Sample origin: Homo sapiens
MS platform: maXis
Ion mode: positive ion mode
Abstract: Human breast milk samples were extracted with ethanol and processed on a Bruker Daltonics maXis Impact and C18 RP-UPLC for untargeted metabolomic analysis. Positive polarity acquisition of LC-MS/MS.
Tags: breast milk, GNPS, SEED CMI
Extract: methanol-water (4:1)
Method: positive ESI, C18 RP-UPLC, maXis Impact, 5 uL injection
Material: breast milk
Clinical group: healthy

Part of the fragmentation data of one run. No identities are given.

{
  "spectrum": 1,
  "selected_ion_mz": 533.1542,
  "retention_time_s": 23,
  "peakList": [[170.034, 59], [182.034, 157], [191.039, 394], [200.043, 257], [261.028, 63], [263.058, 219], [272.065, 401], [279.037, 89], [281.071, 225], [321.049, 123], [344.089, 125], [353.092, 444], [354.092, 52], [362.097, 999], [363.064, 56], [363.094, 91], [381.076, 51]]
}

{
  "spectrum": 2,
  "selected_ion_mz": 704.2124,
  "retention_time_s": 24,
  "peakList": [[145.049, 45], [163.060, 112], [325.113, 54], [353.091, 48], [362.097, 270], [365.105, 999], [366.110, 55]]
}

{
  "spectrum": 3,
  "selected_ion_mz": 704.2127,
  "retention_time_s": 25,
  "peakList": [[145.050, 47], [163.060, 122], [325.113, 47], [353.091, 43], [362.097, 267], [365.105, 999], [366.108, 61]]
}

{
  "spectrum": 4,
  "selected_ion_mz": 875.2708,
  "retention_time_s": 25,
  "peakList": [[353.091, 47], [362.097, 999], [363.099, 82], [533.156, 111], [533.656, 50]]
}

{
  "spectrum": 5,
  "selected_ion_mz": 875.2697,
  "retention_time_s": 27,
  "peakList": [[353.092, 55], [362.097, 999], [363.100, 88], [533.155, 122], [533.659, 59]]
}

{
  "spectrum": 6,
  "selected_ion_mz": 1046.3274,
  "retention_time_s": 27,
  "peakList": [[163.061, 58], [325.111, 63], [343.121, 59], [362.097, 999], [363.099, 114], [364.094, 45], [365.107, 220], [533.155, 454], [533.655, 188], [534.157, 74]]
}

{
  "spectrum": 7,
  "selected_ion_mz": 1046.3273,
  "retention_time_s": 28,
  "peakList": [[163.061, 68], [325.114, 70], [362.097, 999], [363.102, 82], [365.106, 135], [533.154, 455], [533.658, 143]]
}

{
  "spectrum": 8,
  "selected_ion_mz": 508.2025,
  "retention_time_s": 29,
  "peakList": [[120.080, 999], [121.082, 44], [149.060, 70], [163.058, 48], [166.086, 683], [167.091, 54], [365.104, 92]]
}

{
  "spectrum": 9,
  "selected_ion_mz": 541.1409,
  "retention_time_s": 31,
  "peakList": [[97.038, 67], [127.036, 181], [128.040, 74], [145.051, 206], [158.975, 60], [163.060, 75], [174.969, 89], [198.970, 186], [216.981, 126], [234.987, 64], [271.050, 105], [277.001, 999], [278.012, 186], [279.002, 87], [281.080, 83], [288.999, 112], [289.066, 58], [295.011, 240], [296.012, 67], [319.020, 87], [337.018, 226], [339.025, 62], [379.034, 352], [380.039, 107], [397.040, 366], [398.042, 55], [415.050, 73], [511.068, 72]]
}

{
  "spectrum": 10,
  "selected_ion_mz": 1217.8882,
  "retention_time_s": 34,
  "peakList": [[163.061, 89], [343.129, 78], [360.147, 53], [362.098, 999], [363.102, 82], [365.105, 216], [366.141, 75], [533.155, 872], [533.655, 369], [534.158, 149], [534.652, 55], [704.212, 122], [704.711, 81], [705.206, 58], [876.290, 53]]
}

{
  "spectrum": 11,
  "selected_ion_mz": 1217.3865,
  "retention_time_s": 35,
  "peakList": [[163.061, 61], [325.109, 86], [343.121, 103], [360.149, 106], [362.098, 992], [363.099, 109], [365.108, 172], [533.156, 999], [533.655, 387], [534.154, 195], [534.654, 44], [702.269, 48], [704.211, 141], [704.711, 58], [707.223, 41], [876.293, 52]]
}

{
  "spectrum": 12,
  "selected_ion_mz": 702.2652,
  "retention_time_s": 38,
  "peakList": [[127.039, 56], [145.049, 117], [163.060, 307], [272.065, 113], [281.071, 60], [325.113, 173], [343.123, 47], [353.091, 212], [362.096, 999], [363.100, 73], [365.106, 133]]
}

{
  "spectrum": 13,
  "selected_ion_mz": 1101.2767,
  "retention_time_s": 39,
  "peakList": [[220.125, 50], [279.043, 47], [321.046, 177], [362.096, 92], [365.108, 128], [417.048, 136], [419.037, 68], [435.061, 357], [437.047, 143], [462.497, 59], [463.063, 50], [481.042, 64], [483.098, 356], [484.098, 73], [541.586, 56], [544.135, 48], [596.037, 57], [603.141, 999], [604.142, 204], [629.686, 65], [646.030, 51], [712.634, 61], [723.180, 125], [724.206, 63], [759.168, 564], [760.162, 232], [761.160, 208], [762.171, 84]]
}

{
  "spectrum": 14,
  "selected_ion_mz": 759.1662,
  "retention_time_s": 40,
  "peakList": [[170.995, 68], [219.023, 108], [261.027, 238], [262.029, 86], [273.030, 69], [279.039, 325], [321.049, 999], [322.061, 79], [337.024, 53], [340.007, 72], [362.101, 96], [366.157, 64], [394.068, 61], [400.042, 56], [417.044, 407], [418.056, 62], [419.057, 94], [435.055, 281], [437.056, 107], [442.090, 74], [467.018, 55], [483.100, 839], [484.108, 151], [534.074, 70], [543.115, 72], [568.012, 60], [603.148, 490], [630.206, 63]]
}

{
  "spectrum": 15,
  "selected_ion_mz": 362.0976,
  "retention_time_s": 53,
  "peakList": [[120.925, 319], [138.971, 231], [139.038, 245], [145.047, 537], [146.993, 226], [159.968, 286], [163.080, 556], [165.063, 259], [177.006, 905], [178.122, 264], [181.039, 242], [182.030, 382], [182.995, 264], [186.990, 248], [191.038, 999], [202.957, 289], [216.986, 245], [218.969, 242], [225.946, 226], [243.028, 248], [261.020, 443], [262.842, 256], [270.977, 259], [282.156, 256], [303.833, 267], [304.888, 303], [327.980, 253], [332.092, 352]]
}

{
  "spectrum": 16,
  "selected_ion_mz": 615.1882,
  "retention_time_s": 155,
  "peakList": [[301.069, 170], [337.107, 999], [338.109, 217]]
}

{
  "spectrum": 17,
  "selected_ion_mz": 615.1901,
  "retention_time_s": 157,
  "peakList": [[226.027, 81], [285.028, 43], [301.071, 126], [302.077, 73], [337.106, 999], [338.109, 171], [340.968, 41], [346.864, 46], [361.984, 40], [400.075, 41], [420.448, 42], [433.064, 40], [456.983, 52], [467.911, 66], [491.295, 50]]
}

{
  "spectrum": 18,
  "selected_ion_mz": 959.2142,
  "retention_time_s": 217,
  "peakList": [[169.136, 42], [183.149, 165], [211.147, 198], [215.151, 40], [217.084, 46], [284.176, 42], [286.176, 999], [287.186, 47], [385.244, 43], [622.032, 50], [627.791, 40], [858.870, 48]]
}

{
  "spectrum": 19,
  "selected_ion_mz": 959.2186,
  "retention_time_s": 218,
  "peakList": [[139.049, 41], [183.148, 297], [187.150, 56], [189.126, 81], [190.125, 71], [211.141, 226], [232.984, 48], [284.157, 50], [286.176, 999], [287.181, 125], [302.191, 47], [337.106, 56], [384.961, 43], [385.252, 67], [557.952, 41], [615.339, 40], [686.421, 51], [687.287, 41], [715.641, 44], [729.364, 60], [787.616, 48], [795.122, 41], [835.390, 54], [857.453, 43], [858.397, 110], [858.672, 48], [890.487, 44]]
}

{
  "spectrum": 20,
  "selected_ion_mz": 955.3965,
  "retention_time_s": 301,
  "peakList": [[110.072, 130], [115.085, 161], [136.073, 172], [169.100, 115], [169.131, 111], [183.149, 459], [198.122, 160], [211.144, 409], [212.144, 148], [217.134, 165], [226.118, 999], [227.102, 158], [227.123, 107], [245.127, 262], [268.170, 125], [318.148, 150], [323.170, 175], [340.170, 136], [354.175, 129], [367.234, 117], [437.219, 141], [452.289, 112], [453.241, 126], [629.332, 131], [697.368, 142], [698.339, 124], [699.333, 107], [716.361, 126]]
}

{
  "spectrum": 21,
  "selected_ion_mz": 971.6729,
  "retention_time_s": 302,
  "peakList": [[101.071, 165], [110.072, 205], [115.088, 189], [169.094, 260], [169.132, 245], [170.137, 157], [183.149, 617], [189.082, 167], [197.129, 216], [198.126, 179], [211.144, 552], [215.137, 190], [226.120, 999], [226.156, 373], [261.126, 176], [282.184, 171], [318.144, 201], [323.172, 192], [340.184, 200], [354.173, 319], [410.237, 281], [453.243, 189], [470.257, 164], [483.288, 171], [507.226, 194], [598.307, 180], [624.372, 265], [905.498, 183]]
}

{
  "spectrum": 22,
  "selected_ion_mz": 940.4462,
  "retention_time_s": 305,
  "peakList": [[169.132, 166], [183.148, 232], [197.130, 136], [198.120, 225], [200.139, 123], [205.119, 138], [207.118, 112], [211.146, 308], [226.081, 164], [226.117, 999], [226.154, 148], [230.114, 174], [245.126, 133], [261.124, 110], [268.171, 117], [305.155, 157], [323.171, 390], [340.161, 120], [410.241, 154], [436.255, 148], [437.263, 120], [453.245, 155], [467.233, 119], [509.315, 118], [598.300, 150], [624.368, 124], [662.410, 114], [905.486, 124]]
}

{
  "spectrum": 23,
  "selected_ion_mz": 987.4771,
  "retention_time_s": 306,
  "peakList": [[183.148, 604], [198.125, 223], [211.143, 413], [217.133, 196], [226.119, 999], [226.156, 169], [309.154, 152], [323.169, 342], [327.165, 136], [339.204, 164], [354.175, 180], [396.221, 135], [436.254, 303], [448.236, 164], [453.243, 194], [507.225, 279], [511.289, 232], [527.314, 146], [574.830, 135], [598.293, 215], [624.370, 237], [626.375, 147], [640.370, 277], [640.875, 179], [697.375, 174], [753.429, 142], [812.438, 131], [862.485, 152]]
}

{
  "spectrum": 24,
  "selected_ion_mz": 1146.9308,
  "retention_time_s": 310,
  "peakList": [[110.071, 131], [115.082, 119], [155.118, 292], [183.150, 471], [197.129, 183], [198.125, 130], [203.120, 330], [211.143, 406], [226.119, 999], [231.119, 285], [323.171, 209], [327.166, 165], [328.161, 123], [354.177, 175], [408.256, 119], [436.255, 366], [437.257, 136], [440.257, 130], [453.243, 131], [470.245, 170], [511.290, 225], [552.310, 161], [598.301, 192], [624.370, 163], [697.379, 164], [1059.620, 196], [1143.659, 178], [1144.644, 188]]
}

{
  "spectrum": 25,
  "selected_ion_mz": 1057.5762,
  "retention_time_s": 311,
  "peakList": [[115.088, 191], [155.115, 379], [159.090, 179], [183.147, 487], [198.119, 204], [200.137, 210], [203.121, 280], [211.145, 430], [226.118, 999], [226.157, 419], [227.103, 159], [242.151, 177], [280.162, 228], [310.209, 161], [323.176, 155], [325.223, 162], [334.190, 189], [354.177, 269], [436.254, 353], [440.248, 196], [453.242, 152], [470.253, 183], [487.271, 166], [519.270, 171], [598.304, 195], [624.376, 160], [625.380, 175], [862.478, 187]]
}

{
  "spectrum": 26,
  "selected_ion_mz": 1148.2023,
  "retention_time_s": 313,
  "peakList": [[155.119, 430], [169.135, 312], [183.149, 733], [197.127, 350], [198.124, 198], [203.122, 644], [211.145, 365], [217.135, 195], [226.119, 999], [226.155, 169], [227.122, 181], [231.114, 334], [245.125, 191], [260.104, 190], [309.153, 261], [323.171, 241], [327.166, 281], [339.204, 191], [408.260, 236], [436.259, 631], [470.244, 290], [511.288, 215], [598.298, 243], [624.374, 240], [1059.617, 333], [1136.651, 187], [1143.654, 397], [1144.656, 179]]
}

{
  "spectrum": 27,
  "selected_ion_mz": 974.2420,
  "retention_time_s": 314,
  "peakList": [[155.117, 269], [169.131, 163], [183.150, 681], [195.081, 168], [197.128, 307], [198.125, 310], [203.120, 403], [211.143, 493], [212.146, 232], [226.119, 999], [226.156, 258], [227.122, 200], [233.134, 180], [243.108, 164], [310.211, 196], [323.168, 389], [339.204, 198], [340.172, 160], [354.174, 366], [355.177, 192], [388.166, 184], [425.251, 179], [448.239, 237], [507.216, 180], [511.290, 196], [624.366, 269], [933.508, 224], [946.536, 197]]
}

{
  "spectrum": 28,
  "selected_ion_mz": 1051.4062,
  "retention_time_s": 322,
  "peakList": [[183.149, 196], [197.131, 183], [198.122, 189], [203.121, 196], [207.112, 206], [211.140, 290], [212.145, 260], [217.132, 297], [226.119, 999], [243.146, 175], [260.107, 176], [269.168, 205], [282.180, 166], [295.173, 171], [299.203, 179], [323.180, 281], [327.178, 185], [340.171, 206], [354.177, 219], [367.226, 146], [410.237, 287], [436.250, 235], [473.232, 151], [512.281, 167], [624.371, 196], [717.411, 145], [784.945, 163], [911.500, 256]]
}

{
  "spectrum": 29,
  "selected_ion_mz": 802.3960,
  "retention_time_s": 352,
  "peakList": [[152.070, 43], [220.037, 239], [250.046, 53], [268.059, 55], [337.274, 999], [338.277, 222], [556.302, 68]]
}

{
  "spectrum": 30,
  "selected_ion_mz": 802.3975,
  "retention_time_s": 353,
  "peakList": [[220.036, 264], [250.048, 55], [337.275, 999], [338.277, 217], [430.108, 41], [466.133, 41], [556.304, 92]]
}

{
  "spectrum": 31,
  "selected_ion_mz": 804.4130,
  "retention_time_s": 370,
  "peakList": [[170.086, 41], [220.037, 359], [286.069, 45], [337.274, 85], [339.289, 999], [340.291, 394], [466.138, 93], [558.325, 139], [804.424, 44]]
}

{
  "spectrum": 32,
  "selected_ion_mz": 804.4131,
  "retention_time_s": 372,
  "peakList": [[220.037, 335], [268.057, 51], [339.290, 999], [340.293, 259], [448.117, 53], [558.313, 90], [559.324, 42]]
}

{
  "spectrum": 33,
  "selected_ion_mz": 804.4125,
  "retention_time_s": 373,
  "peakList": [[135.117, 56], [152.073, 44], [184.074, 64], [220.039, 322], [250.049, 54], [268.059, 61], [337.271, 48], [339.290, 999], [340.291, 172], [466.138, 40], [558.323, 78]]
}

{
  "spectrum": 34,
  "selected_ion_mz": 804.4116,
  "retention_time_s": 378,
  "peakList": [[122.061, 60], [140.070, 118], [152.072, 160], [188.088, 77], [206.107, 68], [220.037, 193], [250.046, 69], [294.074, 92], [339.289, 999], [340.292, 251], [350.142, 44], [480.302, 41], [540.311, 239], [558.320, 781], [559.320, 222], [560.323, 46], [588.329, 116], [606.339, 96], [607.339, 74], [804.409, 95]]
}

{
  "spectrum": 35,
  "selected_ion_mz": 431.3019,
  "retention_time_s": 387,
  "peakList": [[112.028, 290], [131.001, 498], [149.012, 442], [167.023, 611], [183.174, 101], [185.032, 71], [191.027, 45], [203.111, 490], [212.116, 63], [223.049, 999], [224.052, 79], [239.132, 218], [241.054, 45], [257.143, 327], [257.209, 122], [275.153, 974], [276.157, 133], [293.163, 403], [294.195, 454], [294.697, 141], [311.173, 53], [313.168, 50], [331.179, 755], [332.185, 139], [349.190, 798], [350.197, 122], [367.198, 43], [405.214, 67]]
}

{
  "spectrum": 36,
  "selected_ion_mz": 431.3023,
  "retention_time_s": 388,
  "peakList": [[109.099, 98], [112.028, 290], [131.002, 365], [149.012, 379], [167.022, 681], [183.173, 130], [191.020, 57], [203.112, 640], [212.115, 103], [223.049, 999], [224.056, 89], [239.132, 194], [257.141, 312], [257.210, 119], [275.153, 986], [276.157, 96], [293.164, 467], [294.195, 385], [294.696, 111], [295.197, 68], [303.206, 57], [311.176, 92], [313.171, 67], [331.180, 783], [332.184, 207], [349.192, 762], [350.192, 156], [367.201, 52]]
}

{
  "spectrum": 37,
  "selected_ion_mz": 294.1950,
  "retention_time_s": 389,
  "peakList": [[83.984, 52], [91.051, 42], [109.099, 111], [112.027, 100], [131.000, 309], [137.012, 59], [149.010, 393], [153.009, 58], [167.022, 554], [168.032, 60], [181.056, 41], [183.171, 62], [185.031, 51], [201.183, 75], [219.193, 55], [223.048, 222], [239.130, 255], [241.138, 57], [257.142, 354], [257.205, 80], [258.145, 87], [275.153, 999], [276.158, 80], [279.148, 72]]
}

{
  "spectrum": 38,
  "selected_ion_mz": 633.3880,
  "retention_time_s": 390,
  "peakList": [[239.132, 134], [257.142, 153], [259.160, 54], [275.152, 999], [276.153, 133], [293.164, 496], [294.164, 73], [311.184, 79], [313.167, 143], [314.179, 60], [331.179, 328], [332.177, 54], [349.187, 155], [359.175, 460], [360.177, 101], [361.178, 49], [377.185, 360], [378.186, 97], [513.343, 77], [531.355, 51], [532.359, 45]]
}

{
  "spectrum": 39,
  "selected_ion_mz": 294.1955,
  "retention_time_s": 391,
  "peakList": [[84.016, 54], [95.100, 77], [98.979, 75], [109.105, 68], [112.032, 63], [121.036, 60], [131.003, 361], [134.991, 76], [135.112, 59], [149.012, 228], [151.024, 48], [156.043, 60], [158.967, 56], [160.068, 48], [166.063, 47], [167.022, 663], [173.046, 53], [183.176, 112], [185.027, 78], [223.049, 381], [239.130, 280], [257.141, 205], [258.150, 61], [258.223, 54], [259.112, 46], [275.152, 999], [276.160, 216], [277.167, 48]]
}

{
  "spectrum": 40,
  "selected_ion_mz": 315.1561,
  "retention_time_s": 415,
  "peakList": [[97.102, 69], [105.032, 148], [129.002, 58], [148.985, 74], [149.010, 93], [149.063, 150], [161.054, 58], [167.020, 104], [179.044, 69], [188.000, 80], [205.064, 83], [211.042, 71], [212.108, 64], [219.179, 113], [239.132, 119], [240.144, 72], [253.086, 67], [256.244, 70], [257.146, 258], [269.086, 65], [273.112, 59], [275.153, 999], [275.192, 73], [276.162, 112], [293.162, 273], [295.173, 100], [296.206, 64], [309.140, 72]]
}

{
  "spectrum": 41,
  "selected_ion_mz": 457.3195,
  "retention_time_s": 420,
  "peakList": [[239.133, 156], [257.142, 246], [275.154, 999], [276.158, 86], [293.164, 359]]
}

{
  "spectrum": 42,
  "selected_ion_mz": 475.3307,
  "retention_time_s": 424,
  "peakList": [[98.983, 55], [111.045, 51], [149.059, 41], [190.962, 43], [213.043, 41], [215.023, 50], [228.981, 45], [231.092, 40], [239.132, 161], [257.143, 266], [275.153, 999], [276.156, 65], [277.227, 44], [293.166, 584], [294.164, 105], [303.092, 69], [311.173, 67], [329.182, 50], [353.196, 52], [363.184, 40]]
}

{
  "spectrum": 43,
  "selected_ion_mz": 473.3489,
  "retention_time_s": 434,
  "peakList": [[109.100, 50], [112.027, 121], [131.001, 183], [149.013, 247], [167.022, 425], [185.033, 44], [211.205, 47], [217.125, 395], [223.048, 641], [224.054, 52], [226.133, 106], [267.165, 141], [268.171, 46], [285.174, 346], [285.240, 125], [286.173, 44], [289.165, 44], [303.185, 999], [304.188, 103], [321.198, 175], [322.226, 372], [322.729, 150], [323.229, 56], [359.210, 577], [360.215, 86], [377.220, 364], [378.224, 54]]
}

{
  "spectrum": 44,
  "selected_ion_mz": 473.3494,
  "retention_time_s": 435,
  "peakList": [[95.087, 82], [109.104, 61], [112.030, 193], [113.030, 49], [131.001, 186], [149.013, 159], [167.023, 218], [185.033, 44], [211.203, 89], [217.127, 422], [223.049, 684], [224.055, 84], [226.138, 47], [267.162, 189], [285.175, 228], [285.243, 97], [286.173, 57], [303.184, 999], [304.188, 165], [321.196, 257], [322.227, 395], [322.728, 104], [341.197, 53], [359.210, 567], [360.212, 78], [377.221, 393], [378.220, 129], [473.347, 73]]
}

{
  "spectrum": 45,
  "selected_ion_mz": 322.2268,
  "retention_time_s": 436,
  "peakList": [[94.018, 75], [95.088, 48], [98.974, 59], [109.102, 94], [112.029, 178], [112.991, 49], [131.000, 239], [149.012, 214], [167.023, 353], [168.027, 45], [174.059, 41], [205.078, 60], [209.198, 44], [221.101, 49], [223.047, 283], [233.069, 59], [247.226, 41], [267.162, 208], [279.099, 48], [285.174, 390], [285.246, 66], [286.178, 60], [286.243, 58], [297.125, 80], [301.167, 84], [303.182, 999], [304.187, 152], [305.184, 64]]
}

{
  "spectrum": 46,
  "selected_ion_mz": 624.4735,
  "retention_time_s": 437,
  "peakList": [[217.127, 50], [322.227, 108], [322.728, 48], [325.235, 701], [326.238, 44], [477.991, 48], [540.006, 147], [558.016, 47], [622.029, 999]]
}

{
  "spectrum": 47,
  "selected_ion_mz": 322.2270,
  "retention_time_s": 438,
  "peakList": [[95.099, 59], [97.997, 49], [109.101, 61], [112.990, 143], [121.032, 71], [130.998, 235], [132.997, 58], [133.118, 51], [136.096, 63], [137.009, 55], [149.012, 428], [165.982, 51], [167.025, 348], [174.993, 79], [184.983, 49], [223.057, 161], [229.215, 95], [259.130, 54], [267.165, 155], [268.172, 62], [283.160, 203], [285.176, 147], [285.242, 140], [286.179, 97], [299.128, 90], [301.166, 58], [303.185, 999], [304.196, 155]]
}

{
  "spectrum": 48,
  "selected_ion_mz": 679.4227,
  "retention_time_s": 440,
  "peakList": [[131.002, 55], [223.045, 51], [267.163, 206], [285.172, 278], [286.177, 46], [303.184, 999], [304.186, 307], [321.194, 238], [326.208, 50], [337.112, 87], [339.210, 92], [341.200, 223], [341.699, 43], [342.206, 68], [351.256, 47], [359.210, 628], [367.188, 50], [375.252, 666], [376.253, 136], [377.171, 71], [377.220, 216], [395.184, 89], [433.243, 68], [551.399, 114], [569.408, 244], [570.405, 65], [587.434, 47], [588.421, 60]]
}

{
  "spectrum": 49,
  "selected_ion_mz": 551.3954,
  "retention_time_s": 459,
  "peakList": [[107.085, 44], [123.118, 47], [131.001, 168], [147.141, 50], [149.011, 223], [150.019, 42], [161.133, 55], [167.022, 222], [175.149, 50], [197.118, 274], [206.126, 145], [243.144, 116], [263.237, 100], [264.240, 67], [319.193, 227], [320.198, 65], [321.209, 43], [337.205, 999], [337.271, 41], [338.210, 227], [355.216, 136], [356.225, 79], [374.256, 757], [374.760, 254], [393.235, 83]]
}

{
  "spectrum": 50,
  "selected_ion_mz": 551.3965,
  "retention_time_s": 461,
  "peakList": [[112.028, 71], [121.103, 79], [131.003, 110], [135.114, 82], [147.120, 83], [149.010, 225], [151.144, 88], [163.015, 67], [167.021, 226], [175.147, 99], [197.120, 616], [206.124, 319], [243.143, 182], [263.236, 257], [317.179, 110], [319.196, 294], [320.201, 91], [323.197, 109], [335.178, 86], [337.206, 999], [337.274, 186], [337.393, 67], [338.211, 213], [339.214, 79], [355.214, 201], [374.258, 789], [374.756, 263], [393.232, 200]]
}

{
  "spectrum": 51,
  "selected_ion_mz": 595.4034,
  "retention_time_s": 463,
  "peakList": [[301.205, 61], [317.178, 943], [318.183, 139], [335.190, 999], [336.196, 200], [337.170, 43]]
}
